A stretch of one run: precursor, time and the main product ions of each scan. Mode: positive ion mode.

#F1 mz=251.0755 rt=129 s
210.045;100
251.076;72
220.054;66
179.022;44
192.033;20
183.030;16
152.008;6
180.028;6
211.048;6
135.031;6
234.042;5
221.057;5
178.015;5
123.042;4

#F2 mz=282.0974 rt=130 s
123.042;100
124.049;62
110.032;45
253.092;19
221.116;13
137.047;12
148.062;8
144.014;8
204.087;6
147.059;5
223.078;5
122.033;5

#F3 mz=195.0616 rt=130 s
138.031;100
195.062;31
110.031;24
123.006;12
83.015;6
139.035;5
150.936;5

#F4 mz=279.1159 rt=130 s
147.058;100
123.042;38
110.032;22
124.049;19
148.062;7
253.093;5
137.049;5
144.014;5

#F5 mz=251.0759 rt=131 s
210.045;100
251.076;77
220.054;54
179.023;42
183.031;17
192.032;15
211.048;7
221.059;6
180.028;5
152.008;4
165.019;4

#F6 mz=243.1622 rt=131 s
102.051;100
123.080;52
81.025;23
84.035;21
128.071;17
227.093;10
202.083;10
145.068;7
123.043;6
107.047;6
85.020;6
109.026;6
91.010;5
240.856;5

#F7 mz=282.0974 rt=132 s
123.042;100
124.049;63
110.032;49
253.092;18
221.117;14
137.047;12
144.014;7
204.088;7
125.053;6
122.034;4

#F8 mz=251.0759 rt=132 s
210.045;100
251.075;63
220.054;55
179.023;46
192.033;19
183.030;16
211.048;9
152.008;5
221.059;5
180.028;5
212.042;4

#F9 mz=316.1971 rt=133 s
102.050;100
123.079;34
316.196;19
115.001;12
84.036;8
81.024;7
132.009;7
128.070;7
103.054;5
106.024;5
95.043;4
110.032;4

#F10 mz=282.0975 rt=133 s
123.042;100
124.050;64
110.032;49
253.092;18
137.048;12
221.116;11
204.087;8
144.014;7
223.078;5
122.034;5
139.063;4

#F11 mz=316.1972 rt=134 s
102.050;100
132.009;54
123.080;38
106.025;28
123.041;22
225.079;20
316.193;16
122.034;15
81.024;15
314.164;14
235.042;14
128.070;13
255.095;12
110.031;12

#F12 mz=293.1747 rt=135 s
202.082;100
102.050;58
123.079;42
145.016;42
203.086;12
291.118;9
233.064;9
81.024;8
291.156;7
84.035;6
273.110;6
135.046;6
277.057;6
193.113;5

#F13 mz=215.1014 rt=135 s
215.102;100
110.056;62
150.937;48
152.075;43
111.043;33
168.046;29
128.033;29
128.071;28
158.067;24
91.013;23
81.024;23
95.009;21
108.042;21
93.026;21

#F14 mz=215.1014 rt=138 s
215.102;100
110.056;51
169.057;34
111.043;32
140.017;25
198.065;22
170.065;21
185.044;18
128.031;17
128.073;17
110.021;16
137.062;16
141.016;14
83.003;14

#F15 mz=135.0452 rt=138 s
107.009;100
95.007;21
105.004;18
76.991;12
91.011;11
108.013;10
120.019;9
119.012;8
79.009;8
135.044;6
115.017;5

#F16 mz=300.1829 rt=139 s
202.082;100
102.050;92
216.099;80
123.080;64
159.034;37
145.016;31
193.111;14
99.003;14
84.036;13
81.024;12
115.000;11
203.085;11
128.071;10
228.099;8

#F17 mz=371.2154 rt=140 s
89.016;100
133.050;87
139.042;29
123.042;28
202.080;26
369.197;22
157.054;21
113.021;19
144.015;17
99.003;17
352.201;16
105.028;16
122.032;16
119.048;16

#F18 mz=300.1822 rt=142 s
202.082;100
102.050;93
123.079;60
216.099;53
159.035;38
145.017;37
149.064;32
194.071;30
87.000;26
298.149;25
123.041;18
255.097;17
177.062;16
99.003;14

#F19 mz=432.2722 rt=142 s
133.051;100
89.016;82
177.083;33
157.054;23
201.085;19
122.034;18
139.041;17
245.117;16
113.020;10
216.098;10
134.054;9
415.246;8
132.009;7
158.056;5

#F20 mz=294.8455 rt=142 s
202.082;100
147.047;80
123.079;74
102.050;71
145.015;65
216.101;62
192.054;55
175.047;50
81.024;26
159.035;23
84.035;21
115.015;20
149.062;20
165.037;19

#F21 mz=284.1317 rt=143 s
178.058;100
160.044;86
123.042;59
148.043;53
162.024;43
180.038;36
110.031;29
124.048;27
256.135;26
122.023;26
161.030;22
226.086;21
208.072;20
132.044;19

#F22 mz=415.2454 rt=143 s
122.034;100
202.081;72
123.042;56
89.016;52
133.052;38
216.099;34
135.046;30
223.064;30
249.110;28
413.210;26
124.046;25
145.016;24
343.080;22
123.081;22

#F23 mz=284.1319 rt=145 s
123.042;100
124.048;40
110.031;37
105.029;18
178.058;16
107.011;15
149.065;14
91.010;14
161.064;14
107.044;13
145.067;12
93.027;11
122.032;11
133.065;10

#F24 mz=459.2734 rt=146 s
122.034;100
123.042;34
243.066;21
265.094;19
241.046;17
133.052;17
139.042;16
147.054;15
281.091;15
139.064;15
457.170;14
249.113;14
105.029;14
173.064;14

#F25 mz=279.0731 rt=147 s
279.074;100
154.012;25
112.978;21
163.067;21
209.061;15
137.047;10
138.998;9
122.034;8
151.066;8
148.054;8
134.035;7
168.030;7
251.076;7
107.020;6

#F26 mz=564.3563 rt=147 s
133.050;100
157.054;60
89.016;60
177.083;34
139.040;28
245.118;27
289.148;19
201.087;17
333.180;15
279.073;13
546.337;13
564.352;11
547.333;10
122.034;10

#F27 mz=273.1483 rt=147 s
273.148;100
135.045;7
271.130;7
123.044;7
91.010;7
255.093;6
111.041;5
229.107;5
107.046;5
271.157;5
133.065;4
123.080;4
145.066;4
145.021;4

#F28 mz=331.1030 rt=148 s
331.098;100
316.073;27
244.045;15
211.063;6
271.938;6
145.019;5
317.077;5
243.039;3
285.095;3
245.049;3
313.101;3
315.066;3
245.108;2
229.020;2

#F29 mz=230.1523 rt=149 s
130.087;100
112.072;53
174.084;52
228.136;36
215.068;25
214.060;22
124.075;21
95.043;19
95.006;12
84.037;12
155.027;11
175.085;9
185.042;9
159.050;8

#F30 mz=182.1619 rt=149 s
98.942;100
123.043;19
164.040;17
108.041;16
105.030;14
91.010;13
93.027;12
79.008;12
180.050;11
95.042;8
136.042;8
95.007;7
116.955;7
81.025;7

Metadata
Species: Pseudo-nitzschia multistriata
Instrument: impact HD
Material: culture supernatant (exometabolome)
Extract: methanol; C18 solid phase extraction
Project: Pseudo-nitzschia multistriata
Accession: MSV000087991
